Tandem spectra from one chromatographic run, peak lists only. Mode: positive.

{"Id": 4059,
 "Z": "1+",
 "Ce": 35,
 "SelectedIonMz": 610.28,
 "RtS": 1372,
 "x": [195.19, 236.24, 365.15, 368.26, 397.20, 398.22, 436.06, 448.15, 449.17, 577.26],
 "i": [174, 92, 137, 111, 956, 220, 146, 1000, 244, 238]}

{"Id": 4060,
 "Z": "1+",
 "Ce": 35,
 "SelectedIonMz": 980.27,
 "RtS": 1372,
 "x": [359.25, 479.21, 786.14, 804.71, 818.24, 834.59, 881.12, 920.92, 932.52, 950.12],
 "i": [339, 240, 527, 274, 256, 332, 539, 338, 400, 1000]}

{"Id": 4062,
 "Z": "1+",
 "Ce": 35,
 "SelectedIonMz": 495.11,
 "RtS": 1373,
 "x": [333.09],
 "i": [1000]}

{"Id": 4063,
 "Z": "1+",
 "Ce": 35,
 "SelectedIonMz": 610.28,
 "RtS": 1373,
 "x": [195.16, 236.14, 365.24, 368.14, 397.21, 398.23, 436.02, 448.14, 449.17, 577.18],
 "i": [173, 88, 142, 116, 925, 234, 132, 1000, 231, 228]}

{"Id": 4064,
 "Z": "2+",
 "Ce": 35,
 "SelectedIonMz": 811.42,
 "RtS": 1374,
 "x": [665.83, 666.44, 680.05, 681.01, 723.08, 736.55, 737.40, 788.57, 1164.40, 1165.45],
 "i": [126, 136, 713, 98, 113, 1000, 177, 117, 213, 156]}

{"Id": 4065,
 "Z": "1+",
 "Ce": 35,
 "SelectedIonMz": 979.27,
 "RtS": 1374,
 "x": [425.25, 520.96, 610.17, 801.20, 809.14, 865.31, 944.20, 948.98, 959.42, 961.30],
 "i": [374, 376, 452, 365, 578, 474, 357, 819, 570, 1000]}

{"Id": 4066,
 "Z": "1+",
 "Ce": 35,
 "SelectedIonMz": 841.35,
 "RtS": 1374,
 "x": [464.22, 490.14, 522.14, 626.29, 629.28, 647.16, 652.22, 679.07, 684.11, 809.12],
 "i": [126, 129, 119, 286, 98, 663, 438, 252, 279, 1000]}

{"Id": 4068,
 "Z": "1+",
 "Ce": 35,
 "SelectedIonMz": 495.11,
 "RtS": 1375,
 "x": [333.09],
 "i": [1000]}

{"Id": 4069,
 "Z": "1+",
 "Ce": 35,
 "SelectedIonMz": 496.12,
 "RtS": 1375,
 "x": [333.08, 334.07, 451.27],
 "i": [1000, 140, 11]}

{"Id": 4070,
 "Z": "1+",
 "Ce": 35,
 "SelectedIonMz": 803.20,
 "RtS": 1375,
 "x": [291.09, 309.03, 317.30, 318.15, 332.98, 495.12, 672.78, 729.27, 743.92, 785.18],
 "i": [41, 364, 63, 139, 1000, 124, 41, 63, 38, 47]}

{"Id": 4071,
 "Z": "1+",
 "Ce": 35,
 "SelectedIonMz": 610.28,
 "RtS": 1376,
 "x": [195.17, 236.15, 365.16, 397.20, 398.25, 436.16, 448.20, 449.29, 577.21, 578.27],
 "i": [182, 86, 145, 964, 245, 104, 1000, 212, 243, 89]}

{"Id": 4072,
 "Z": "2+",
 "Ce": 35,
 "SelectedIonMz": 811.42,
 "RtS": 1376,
 "x": [665.79, 666.48, 680.03, 680.91, 722.60, 736.58, 737.42, 788.48, 1164.50, 1165.47],
 "i": [124, 137, 665, 149, 183, 1000, 145, 99, 196, 132]}

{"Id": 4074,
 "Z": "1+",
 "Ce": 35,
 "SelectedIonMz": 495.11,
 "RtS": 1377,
 "x": [333.02],
 "i": [1000]}

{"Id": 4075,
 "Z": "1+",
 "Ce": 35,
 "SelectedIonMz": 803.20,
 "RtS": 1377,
 "x": [291.09, 309.15, 318.17, 333.13, 375.08, 495.12, 496.25, 641.06, 729.35, 751.71],
 "i": [51, 405, 184, 1000, 49, 160, 23, 26, 57, 119]}

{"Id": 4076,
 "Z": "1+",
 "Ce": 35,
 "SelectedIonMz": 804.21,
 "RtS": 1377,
 "x": [309.10, 317.22, 318.11, 333.13, 495.06, 672.86, 729.47, 730.35, 785.91, 788.49],
 "i": [472, 79, 191, 1000, 142, 149, 228, 61, 59, 134]}

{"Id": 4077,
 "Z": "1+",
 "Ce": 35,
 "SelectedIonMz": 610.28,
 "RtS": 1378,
 "x": [195.10, 365.25, 368.22, 397.25, 398.19, 436.11, 448.17, 449.19, 577.23, 578.27],
 "i": [177, 129, 115, 989, 262, 143, 1000, 244, 222, 101]}

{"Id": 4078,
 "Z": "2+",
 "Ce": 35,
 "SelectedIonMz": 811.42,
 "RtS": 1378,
 "x": [666.04, 679.74, 680.42, 723.02, 736.55, 737.45, 788.43, 1164.42, 1165.45, 1221.49],
 "i": [260, 374, 405, 114, 1000, 154, 119, 199, 158, 106]}

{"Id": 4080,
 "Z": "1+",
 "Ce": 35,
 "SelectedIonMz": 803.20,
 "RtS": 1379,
 "x": [309.11, 317.19, 318.12, 333.10, 495.08, 496.19, 672.78, 729.27, 753.57, 765.29],
 "i": [556, 104, 186, 1000, 249, 86, 123, 133, 173, 89]}

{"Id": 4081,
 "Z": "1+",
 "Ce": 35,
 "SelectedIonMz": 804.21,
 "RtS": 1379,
 "x": [291.13, 309.02, 317.39, 318.16, 333.06, 375.16, 470.97, 495.09, 740.57, 779.91],
 "i": [20, 423, 31, 183, 1000, 29, 28, 119, 26, 23]}

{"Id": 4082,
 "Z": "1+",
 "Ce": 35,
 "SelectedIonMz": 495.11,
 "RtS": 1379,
 "x": [333.16, 451.20],
 "i": [1000, 67]}

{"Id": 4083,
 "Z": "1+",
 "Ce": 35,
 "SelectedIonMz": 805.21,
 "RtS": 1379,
 "x": [309.13, 333.14, 334.09, 334.96, 402.40, 495.20, 633.33, 704.33, 716.66, 765.26],
 "i": [477, 973, 507, 527, 521, 669, 585, 591, 509, 1000]}

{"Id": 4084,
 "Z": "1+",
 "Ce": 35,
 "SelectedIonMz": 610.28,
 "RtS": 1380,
 "x": [195.14, 236.16, 365.22, 368.18, 397.22, 398.29, 436.19, 448.20, 449.31, 577.24],
 "i": [165, 93, 152, 103, 932, 220, 120, 1000, 213, 233]}

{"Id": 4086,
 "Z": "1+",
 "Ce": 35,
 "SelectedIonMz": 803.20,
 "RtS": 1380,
 "x": [309.13, 317.52, 318.20, 333.11, 495.21, 496.21, 640.90, 672.97, 729.44, 771.64],
 "i": [336, 71, 116, 1000, 134, 55, 41, 69, 105, 40]}

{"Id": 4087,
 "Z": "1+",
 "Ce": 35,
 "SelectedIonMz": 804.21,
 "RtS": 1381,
 "x": [309.05, 318.17, 333.11, 334.18, 374.98, 495.00, 496.17, 672.98, 729.66, 785.11],
 "i": [385, 150, 1000, 70, 61, 161, 92, 81, 61, 42]}

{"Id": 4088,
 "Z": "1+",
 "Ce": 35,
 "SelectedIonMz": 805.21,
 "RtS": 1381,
 "x": [310.34, 310.94, 332.74, 334.14, 418.94, 628.93, 642.76, 716.49, 730.98, 767.16],
 "i": [1000, 602, 531, 784, 741, 726, 887, 772, 702, 604]}

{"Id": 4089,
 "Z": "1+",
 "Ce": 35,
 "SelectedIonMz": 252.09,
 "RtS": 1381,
 "x": [206.10, 233.94],
 "i": [1000, 1000]}

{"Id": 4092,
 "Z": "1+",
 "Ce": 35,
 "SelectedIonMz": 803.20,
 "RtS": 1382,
 "x": [309.13, 317.22, 318.04, 333.08, 477.16, 495.00, 496.24, 713.47, 729.34, 760.03],
 "i": [368, 38, 234, 1000, 35, 125, 36, 33, 55, 21]}

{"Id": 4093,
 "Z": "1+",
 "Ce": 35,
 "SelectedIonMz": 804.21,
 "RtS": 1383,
 "x": [309.13, 318.13, 333.16, 375.11, 495.09, 496.12, 715.48, 729.52, 761.51, 781.04],
 "i": [290, 155, 1000, 37, 145, 69, 24, 67, 46, 33]}

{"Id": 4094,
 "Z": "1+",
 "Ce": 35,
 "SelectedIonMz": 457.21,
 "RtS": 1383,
 "x": [131.15, 133.24, 173.24, 191.14, 209.10, 230.91, 381.13, 421.09, 438.53, 439.25],
 "i": [54, 244, 1000, 478, 335, 58, 31, 93, 84, 156]}

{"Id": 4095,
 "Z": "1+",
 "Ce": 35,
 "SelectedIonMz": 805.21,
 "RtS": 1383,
 "x": [285.21, 308.91, 319.97, 333.06, 334.30, 335.23, 376.14, 498.34, 757.36, 773.36],
 "i": [205, 382, 293, 808, 1000, 586, 228, 219, 438, 223]}

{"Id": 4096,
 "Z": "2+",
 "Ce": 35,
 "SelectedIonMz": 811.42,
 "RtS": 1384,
 "x": [666.09, 680.08, 680.98, 722.60, 736.56, 737.43, 788.10, 1065.40, 1164.42, 1165.50],
 "i": [228, 580, 112, 185, 1000, 171, 146, 89, 193, 133]}

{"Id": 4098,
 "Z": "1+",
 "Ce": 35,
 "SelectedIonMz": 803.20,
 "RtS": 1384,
 "x": [309.14, 317.01, 318.00, 333.14, 375.19, 477.09, 495.03, 496.15, 729.23, 771.84],
 "i": [246, 26, 216, 1000, 38, 29, 174, 35, 34, 30]}

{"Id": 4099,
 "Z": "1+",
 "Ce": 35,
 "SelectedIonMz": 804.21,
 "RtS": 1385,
 "x": [291.21, 309.03, 317.19, 318.05, 333.06, 477.04, 495.09, 496.26, 672.73, 729.44],
 "i": [22, 242, 25, 171, 1000, 20, 102, 35, 27, 56]}

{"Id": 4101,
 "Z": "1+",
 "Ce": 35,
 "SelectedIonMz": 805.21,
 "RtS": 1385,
 "x": [320.32, 333.05, 334.12, 335.30, 629.35, 674.15, 730.36, 761.46, 771.14, 786.80],
 "i": [264, 869, 481, 355, 190, 455, 1000, 466, 359, 258]}

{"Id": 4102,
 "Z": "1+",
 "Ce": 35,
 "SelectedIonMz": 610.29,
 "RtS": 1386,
 "x": [195.10, 236.16, 365.18, 368.11, 397.16, 398.28, 436.15, 448.15, 449.20, 577.24],
 "i": [167, 90, 130, 115, 996, 226, 111, 1000, 217, 242]}

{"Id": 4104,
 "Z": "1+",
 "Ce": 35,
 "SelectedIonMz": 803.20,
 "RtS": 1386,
 "x": [291.09, 309.16, 317.02, 318.12, 333.09, 375.13, 477.07, 495.14, 496.22, 729.18],
 "i": [22, 191, 24, 164, 1000, 22, 20, 110, 20, 36]}

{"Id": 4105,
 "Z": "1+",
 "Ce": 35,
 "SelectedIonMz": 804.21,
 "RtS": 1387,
 "x": [309.14, 318.02, 319.25, 333.18, 334.20, 495.16, 496.29, 673.15, 729.44, 788.26],
 "i": [228, 150, 149, 1000, 452, 125, 243, 191, 324, 96]}

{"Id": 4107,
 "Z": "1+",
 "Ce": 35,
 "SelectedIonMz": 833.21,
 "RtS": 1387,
 "x": [318.17, 321.29, 333.12, 339.00, 495.11, 701.55, 728.31, 793.91, 810.13, 818.54],
 "i": [120, 43, 1000, 350, 199, 43, 105, 45, 123, 74]}

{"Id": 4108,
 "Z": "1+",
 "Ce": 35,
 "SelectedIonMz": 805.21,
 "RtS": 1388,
 "x": [333.07, 333.98, 335.10, 340.26, 496.12, 673.72, 682.92, 730.46, 786.14, 787.08],
 "i": [1000, 617, 578, 586, 886, 555, 655, 550, 764, 856]}

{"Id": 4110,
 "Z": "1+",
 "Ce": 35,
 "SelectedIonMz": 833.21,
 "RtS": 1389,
 "x": [317.10, 318.06, 333.17, 339.05, 375.07, 476.85, 494.99, 671.08, 716.53, 814.80],
 "i": [44, 134, 1000, 472, 105, 46, 168, 44, 46, 73]}

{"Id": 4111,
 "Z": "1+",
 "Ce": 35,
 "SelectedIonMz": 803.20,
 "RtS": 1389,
 "x": [309.06, 318.10, 333.11, 375.09, 495.08, 496.09, 672.94, 680.24, 725.87, 737.27],
 "i": [167, 181, 1000, 32, 60, 48, 30, 32, 46, 37]}

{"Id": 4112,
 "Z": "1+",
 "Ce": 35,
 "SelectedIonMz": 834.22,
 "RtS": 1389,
 "x": [316.94, 318.15, 321.04, 333.07, 339.07, 375.11, 477.21, 495.11, 802.34, 814.94],
 "i": [33, 152, 64, 1000, 509, 59, 45, 181, 41, 54]}

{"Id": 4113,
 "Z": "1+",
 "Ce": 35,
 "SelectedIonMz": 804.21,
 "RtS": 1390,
 "x": [309.04, 318.17, 333.04, 334.14, 496.10, 497.16, 659.10, 672.73, 729.37, 786.29],
 "i": [205, 279, 1000, 378, 622, 178, 194, 253, 503, 207]}

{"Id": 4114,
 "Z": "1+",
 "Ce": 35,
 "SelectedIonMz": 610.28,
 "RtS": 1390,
 "x": [195.08, 236.11, 365.21, 368.14, 397.20, 398.27, 436.15, 448.20, 449.21, 577.19],
 "i": [161, 85, 135, 110, 942, 286, 145, 1000, 224, 208]}

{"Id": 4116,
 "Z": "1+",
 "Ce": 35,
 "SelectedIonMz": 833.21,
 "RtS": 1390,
 "x": [318.09, 333.06, 339.03, 375.16, 441.35, 495.07, 505.38, 670.87, 755.96, 815.12],
 "i": [87, 1000, 607, 160, 70, 347, 35, 91, 41, 168]}

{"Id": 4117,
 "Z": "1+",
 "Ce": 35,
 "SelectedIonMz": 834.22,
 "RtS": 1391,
 "x": [317.12, 318.13, 321.17, 333.08, 334.09, 339.02, 375.21, 477.16, 495.06, 501.03],
 "i": [33, 153, 35, 1000, 42, 486, 50, 26, 161, 42]}

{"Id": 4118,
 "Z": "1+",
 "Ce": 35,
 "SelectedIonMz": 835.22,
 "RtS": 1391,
 "x": [333.13, 455.31, 472.64, 497.27, 567.35, 590.50, 595.00, 696.24, 752.35, 803.41],
 "i": [152, 142, 236, 134, 129, 136, 160, 1000, 337, 293]}

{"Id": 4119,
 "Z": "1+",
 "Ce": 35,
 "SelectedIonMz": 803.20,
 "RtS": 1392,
 "x": [308.25, 309.07, 318.10, 333.05, 496.21, 539.28, 658.87, 728.37, 729.41, 737.12],
 "i": [195, 188, 130, 1000, 287, 95, 175, 90, 269, 88]}

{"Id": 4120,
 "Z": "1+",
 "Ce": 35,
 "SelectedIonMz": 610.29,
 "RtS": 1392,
 "x": [195.14, 236.11, 365.20, 368.23, 397.17, 398.21, 436.10, 448.12, 449.13, 577.20],
 "i": [152, 107, 140, 124, 968, 226, 114, 1000, 241, 235]}

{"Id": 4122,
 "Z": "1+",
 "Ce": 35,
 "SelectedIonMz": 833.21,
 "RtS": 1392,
 "x": [317.38, 318.12, 321.13, 333.16, 339.04, 375.22, 495.14, 671.13, 787.69, 814.94],
 "i": [53, 108, 104, 1000, 488, 119, 340, 84, 43, 87]}

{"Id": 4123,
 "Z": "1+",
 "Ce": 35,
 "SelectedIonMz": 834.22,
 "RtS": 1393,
 "x": [318.03, 319.05, 321.07, 333.08, 334.08, 339.04, 340.04, 375.07, 494.99, 496.08],
 "i": [172, 48, 51, 1000, 237, 435, 98, 50, 170, 43]}

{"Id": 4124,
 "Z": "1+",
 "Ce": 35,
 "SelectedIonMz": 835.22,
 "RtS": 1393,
 "x": [333.16, 477.18, 682.24, 696.80, 697.40, 703.08, 752.59, 791.36, 795.56, 803.52],
 "i": [220, 306, 874, 409, 235, 214, 1000, 238, 268, 798]}

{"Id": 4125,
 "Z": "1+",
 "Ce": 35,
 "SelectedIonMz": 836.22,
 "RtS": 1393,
 "x": [334.35, 336.09, 340.12, 747.76, 753.29, 773.57, 794.31, 803.03, 804.13, 810.60],
 "i": [357, 279, 620, 318, 818, 456, 279, 963, 413, 1000]}

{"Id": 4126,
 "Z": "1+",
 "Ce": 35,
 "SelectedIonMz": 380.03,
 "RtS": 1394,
 "x": [310.00, 311.18, 312.00],
 "i": [63, 276, 1000]}

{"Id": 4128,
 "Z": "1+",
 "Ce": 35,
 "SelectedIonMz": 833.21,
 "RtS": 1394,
 "x": [287.17, 318.21, 333.02, 339.14, 375.16, 467.15, 477.15, 495.12, 671.01, 814.79],
 "i": [40, 277, 1000, 360, 191, 35, 47, 219, 66, 75]}

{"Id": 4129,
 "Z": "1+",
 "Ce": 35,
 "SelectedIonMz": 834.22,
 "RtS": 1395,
 "x": [317.05, 318.07, 321.18, 333.11, 334.23, 339.03, 375.14, 495.00, 500.99, 814.91],
 "i": [27, 187, 45, 1000, 24, 515, 60, 150, 29, 23]}

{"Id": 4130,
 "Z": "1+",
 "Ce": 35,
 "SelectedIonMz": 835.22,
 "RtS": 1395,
 "x": [333.13, 334.15, 335.41, 496.99, 582.46, 697.05, 753.19, 794.31, 802.94, 817.31],
 "i": [268, 269, 247, 196, 187, 244, 655, 443, 1000, 217]}

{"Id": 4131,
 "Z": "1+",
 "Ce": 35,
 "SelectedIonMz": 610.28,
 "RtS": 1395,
 "x": [195.09, 365.24, 368.20, 397.24, 398.19, 436.13, 448.16, 449.15, 577.21, 578.29],
 "i": [172, 124, 100, 856, 247, 126, 1000, 257, 207, 88]}

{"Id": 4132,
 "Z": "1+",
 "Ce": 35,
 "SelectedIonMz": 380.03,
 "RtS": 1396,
 "x": [310.16, 311.20, 311.99],
 "i": [82, 317, 1000]}

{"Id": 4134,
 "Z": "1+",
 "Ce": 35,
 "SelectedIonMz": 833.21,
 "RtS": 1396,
 "x": [317.45, 318.19, 321.09, 333.09, 339.17, 375.17, 477.15, 495.17, 799.07, 814.82],
 "i": [61, 174, 58, 1000, 488, 73, 65, 235, 31, 73]}

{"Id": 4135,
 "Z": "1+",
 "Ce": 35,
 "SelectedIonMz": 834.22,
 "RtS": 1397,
 "x": [317.02, 318.12, 333.00, 339.04, 375.21, 477.16, 495.15, 670.86, 802.27, 814.99],
 "i": [44, 156, 1000, 430, 52, 34, 201, 37, 47, 42]}

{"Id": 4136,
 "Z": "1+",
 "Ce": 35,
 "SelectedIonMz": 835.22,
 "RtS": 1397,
 "x": [333.07, 334.16, 673.32, 687.78, 696.23, 739.23, 752.67, 793.77, 802.41, 803.34],
 "i": [206, 192, 151, 138, 328, 131, 1000, 305, 649, 209]}

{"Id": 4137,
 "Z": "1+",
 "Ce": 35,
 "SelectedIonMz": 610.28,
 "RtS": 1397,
 "x": [195.07, 236.11, 365.27, 368.10, 397.20, 398.20, 436.11, 448.17, 449.19, 577.22],
 "i": [172, 92, 151, 114, 945, 228, 122, 1000, 260, 223]}

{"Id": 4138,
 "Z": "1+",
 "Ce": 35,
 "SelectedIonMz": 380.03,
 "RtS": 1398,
 "x": [309.99, 311.20, 312.00],
 "i": [94, 418, 1000]}

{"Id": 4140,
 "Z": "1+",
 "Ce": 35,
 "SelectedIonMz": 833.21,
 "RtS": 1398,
 "x": [301.17, 317.21, 318.18, 321.02, 333.09, 338.99, 375.07, 476.96, 495.15, 670.85],
 "i": [17, 36, 178, 65, 1000, 437, 76, 36, 171, 28]}

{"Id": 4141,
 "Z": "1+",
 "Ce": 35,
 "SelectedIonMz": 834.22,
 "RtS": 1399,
 "x": [333.10, 334.05, 338.90, 476.85, 495.18, 682.01, 695.95, 752.42, 770.15, 802.55],
 "i": [947, 511, 426, 404, 369, 583, 963, 869, 1000, 779]}

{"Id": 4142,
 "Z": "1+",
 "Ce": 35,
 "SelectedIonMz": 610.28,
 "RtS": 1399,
 "x": [195.14, 365.24, 368.18, 397.24, 398.23, 436.10, 448.19, 449.30, 577.19, 578.22],
 "i": [179, 151, 109, 993, 244, 124, 1000, 234, 236, 100]}

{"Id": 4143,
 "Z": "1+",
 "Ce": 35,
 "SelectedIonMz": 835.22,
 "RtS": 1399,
 "x": [650.26, 682.05, 695.63, 743.54, 752.78, 789.91, 794.02, 794.97, 802.44, 803.35],
 "i": [626, 609, 387, 553, 788, 462, 817, 380, 1000, 465]}

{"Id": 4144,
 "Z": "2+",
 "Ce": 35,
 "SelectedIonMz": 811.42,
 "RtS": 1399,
 "x": [666.04, 680.02, 680.94, 722.63, 736.58, 737.45, 788.58, 1065.41, 1164.43, 1165.46],
 "i": [236, 696, 128, 164, 1000, 179, 134, 99, 189, 168]}

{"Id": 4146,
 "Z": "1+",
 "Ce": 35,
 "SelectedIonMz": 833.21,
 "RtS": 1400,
 "x": [317.98, 333.10, 338.99, 354.93, 375.26, 495.10, 554.28, 670.56, 712.41, 815.06],
 "i": [159, 1000, 391, 58, 49, 114, 29, 47, 36, 31]}

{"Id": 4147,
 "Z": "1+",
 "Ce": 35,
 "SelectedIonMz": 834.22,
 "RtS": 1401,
 "x": [333.24, 334.33, 495.17, 682.05, 695.74, 752.38, 793.86, 802.65, 810.05, 815.14],
 "i": [1000, 277, 191, 240, 182, 667, 483, 746, 170, 344]}

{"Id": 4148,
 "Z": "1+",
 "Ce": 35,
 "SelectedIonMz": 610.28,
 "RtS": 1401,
 "x": [195.12, 236.09, 365.20, 368.16, 397.19, 398.23, 436.08, 448.19, 449.20, 577.21],
 "i": [174, 94, 137, 109, 970, 219, 133, 1000, 196, 225]}

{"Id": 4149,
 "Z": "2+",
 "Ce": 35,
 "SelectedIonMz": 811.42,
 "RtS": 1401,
 "x": [665.83, 666.50, 679.99, 680.93, 722.63, 736.52, 737.43, 788.60, 1164.45, 1165.45],
 "i": [108, 119, 635, 148, 209, 1000, 150, 121, 164, 151]}

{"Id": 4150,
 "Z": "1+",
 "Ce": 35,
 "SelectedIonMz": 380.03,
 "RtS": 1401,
 "x": [309.99, 310.93, 311.92],
 "i": [54, 173, 1000]}

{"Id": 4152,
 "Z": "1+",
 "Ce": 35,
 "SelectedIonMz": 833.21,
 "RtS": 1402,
 "x": [318.14, 333.09, 339.16, 374.94, 495.04, 605.31, 806.03, 807.35, 814.01, 815.23],
 "i": [141, 1000, 358, 77, 127, 77, 170, 151, 113, 85]}

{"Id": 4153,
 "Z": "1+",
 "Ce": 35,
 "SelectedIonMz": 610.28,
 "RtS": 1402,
 "x": [195.09, 365.22, 368.13, 397.18, 398.20, 436.20, 448.21, 449.30, 577.21, 578.30],
 "i": [161, 121, 104, 948, 235, 105, 1000, 218, 217, 76]}

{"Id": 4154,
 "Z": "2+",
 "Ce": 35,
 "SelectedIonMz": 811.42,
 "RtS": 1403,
 "x": [666.08, 680.05, 680.93, 723.00, 736.51, 737.39, 788.50, 1164.45, 1165.48, 1221.47],
 "i": [242, 734, 89, 112, 1000, 218, 108, 199, 145, 101]}

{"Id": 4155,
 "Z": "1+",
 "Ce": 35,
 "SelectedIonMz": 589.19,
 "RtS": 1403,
 "x": [309.37, 311.13, 323.04, 365.20, 419.16, 505.16, 540.99, 559.15, 561.30, 571.11],
 "i": [437, 1000, 802, 314, 443, 581, 865, 965, 663, 814]}

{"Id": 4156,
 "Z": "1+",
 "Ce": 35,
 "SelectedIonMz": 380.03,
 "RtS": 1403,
 "x": [310.16, 311.17, 311.99],
 "i": [116, 406, 1000]}

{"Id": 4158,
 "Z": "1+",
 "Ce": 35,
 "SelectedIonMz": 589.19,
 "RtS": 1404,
 "x": [201.08, 251.29, 311.31, 323.26, 365.21, 401.20, 419.06, 541.14, 559.16, 571.21],
 "i": [246, 315, 268, 845, 312, 205, 212, 340, 1000, 460]}

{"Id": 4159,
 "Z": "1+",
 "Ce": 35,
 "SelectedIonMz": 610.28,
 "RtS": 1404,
 "x": [195.10, 236.19, 365.19, 368.19, 397.19, 398.32, 436.18, 448.15, 449.13, 577.25],
 "i": [162, 111, 140, 101, 940, 223, 123, 1000, 247, 219]}

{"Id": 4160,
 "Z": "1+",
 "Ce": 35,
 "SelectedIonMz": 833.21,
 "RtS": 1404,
 "x": [281.02, 317.13, 318.15, 333.21, 339.04, 731.59, 795.91, 810.51, 811.58, 814.74],
 "i": [273, 298, 277, 1000, 859, 427, 600, 445, 362, 280]}

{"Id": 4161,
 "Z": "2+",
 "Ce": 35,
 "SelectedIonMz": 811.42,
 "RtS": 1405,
 "x": [666.08, 680.05, 680.89, 723.05, 736.63, 737.43, 788.02, 1065.39, 1164.46, 1165.45],
 "i": [232, 756, 157, 178, 1000, 227, 175, 102, 218, 163]}

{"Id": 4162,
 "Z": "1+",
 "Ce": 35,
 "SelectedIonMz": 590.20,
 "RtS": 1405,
 "x": [312.34, 322.97, 324.17, 348.37, 402.30, 428.23, 506.17, 524.20, 542.20, 560.16],
 "i": [422, 335, 480, 315, 499, 290, 504, 508, 431, 1000]}

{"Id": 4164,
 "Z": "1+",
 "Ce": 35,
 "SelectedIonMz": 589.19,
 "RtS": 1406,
 "x": [311.19, 323.18, 335.14, 377.07, 401.18, 419.00, 504.99, 523.09, 541.01, 559.00],
 "i": [598, 658, 131, 119, 328, 160, 120, 328, 322, 1000]}

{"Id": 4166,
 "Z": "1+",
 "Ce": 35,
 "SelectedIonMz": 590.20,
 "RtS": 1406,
 "x": [229.21, 292.22, 311.98, 318.20, 324.18, 342.31, 354.27, 360.34, 542.10, 560.02],
 "i": [343, 305, 651, 303, 1000, 290, 275, 259, 369, 846]}

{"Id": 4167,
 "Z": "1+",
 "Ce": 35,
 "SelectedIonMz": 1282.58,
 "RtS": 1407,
 "x": [503.26, 983.37, 1090.52, 1236.61],
 "i": [151, 46, 37, 1000]}

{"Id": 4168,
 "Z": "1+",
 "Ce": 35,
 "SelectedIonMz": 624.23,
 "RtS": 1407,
 "x": [291.49, 379.29, 411.26, 522.72, 538.36, 558.90, 567.28, 591.45, 605.24, 607.49],
 "i": [232, 235, 1000, 162, 151, 298, 390, 240, 195, 247]}

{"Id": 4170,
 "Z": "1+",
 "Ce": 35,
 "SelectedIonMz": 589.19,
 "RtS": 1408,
 "x": [291.20, 311.21, 323.15, 335.18, 401.05, 505.00, 523.10, 541.19, 559.02, 570.93],
 "i": [144, 417, 644, 164, 188, 162, 177, 292, 1000, 109]}

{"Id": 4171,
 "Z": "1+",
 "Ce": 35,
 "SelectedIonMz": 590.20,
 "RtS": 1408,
 "x": [251.11, 311.14, 312.32, 323.08, 324.39, 402.21, 541.86, 548.41, 554.54, 560.08],
 "i": [232, 452, 539, 438, 549, 235, 548, 212, 209, 1000]}

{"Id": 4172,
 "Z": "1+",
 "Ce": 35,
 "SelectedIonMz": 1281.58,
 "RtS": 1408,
 "x": [813.79, 1218.97],
 "i": [724, 1000]}

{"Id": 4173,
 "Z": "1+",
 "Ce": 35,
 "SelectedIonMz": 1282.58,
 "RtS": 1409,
 "x": [616.42, 722.31, 1170.78],
 "i": [1000, 584, 815]}

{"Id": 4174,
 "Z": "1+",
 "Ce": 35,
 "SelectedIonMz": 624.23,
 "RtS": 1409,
 "x": [217.09, 255.81, 339.26, 411.17, 412.23, 462.26, 558.92, 588.91, 591.11, 605.26],
 "i": [228, 253, 306, 1000, 322, 268, 271, 639, 352, 373]}

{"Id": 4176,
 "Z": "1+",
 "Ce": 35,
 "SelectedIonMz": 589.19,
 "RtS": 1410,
 "x": [251.14, 311.22, 323.03, 333.30, 377.06, 401.21, 505.19, 523.16, 541.09, 559.00],
 "i": [75, 314, 614, 92, 115, 160, 103, 185, 312, 1000]}

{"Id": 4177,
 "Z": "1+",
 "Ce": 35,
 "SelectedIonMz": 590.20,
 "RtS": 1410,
 "x": [292.24, 324.12, 350.08, 391.01, 398.38, 506.31, 524.09, 532.50, 560.20, 571.85],
 "i": [423, 579, 241, 275, 281, 296, 473, 333, 1000, 404]}

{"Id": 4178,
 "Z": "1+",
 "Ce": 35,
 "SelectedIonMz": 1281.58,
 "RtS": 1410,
 "x": [813.43, 939.06],
 "i": [460, 1000]}

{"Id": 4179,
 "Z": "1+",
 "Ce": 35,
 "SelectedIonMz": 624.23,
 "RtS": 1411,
 "x": [311.14, 322.93, 334.79, 411.35, 447.00, 522.96, 546.28, 554.18, 558.96, 588.77],
 "i": [481, 695, 379, 678, 246, 251, 732, 268, 667, 1000]}

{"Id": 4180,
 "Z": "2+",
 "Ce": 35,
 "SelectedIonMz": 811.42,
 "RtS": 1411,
 "x": [665.81, 666.48, 679.71, 680.41, 722.97, 736.23, 736.94, 788.08, 1164.44, 1165.48],
 "i": [249, 303, 604, 746, 190, 901, 1000, 287, 359, 248]}

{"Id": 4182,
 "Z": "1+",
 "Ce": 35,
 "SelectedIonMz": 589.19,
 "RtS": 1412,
 "x": [248.97, 275.11, 303.44, 311.29, 323.14, 393.31, 436.85, 505.07, 559.16, 571.22],
 "i": [207, 226, 212, 1000, 979, 215, 230, 277, 469, 444]}

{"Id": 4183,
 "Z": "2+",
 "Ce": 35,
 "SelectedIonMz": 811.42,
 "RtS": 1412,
 "x": [666.11, 679.75, 680.50, 722.68, 736.28, 737.00, 788.07, 1164.46, 1165.48, 1222.45],
 "i": [317, 423, 695, 249, 527, 1000, 227, 203, 241, 140]}

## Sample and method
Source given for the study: Spinacia oleracea
Instrument: LTQ-FT (Thermo Fisher Scientific)
Sample: organism: Spinacia oleracea; tissue: leaf; cultivar: Wasesaradaakari; treatment: normal film
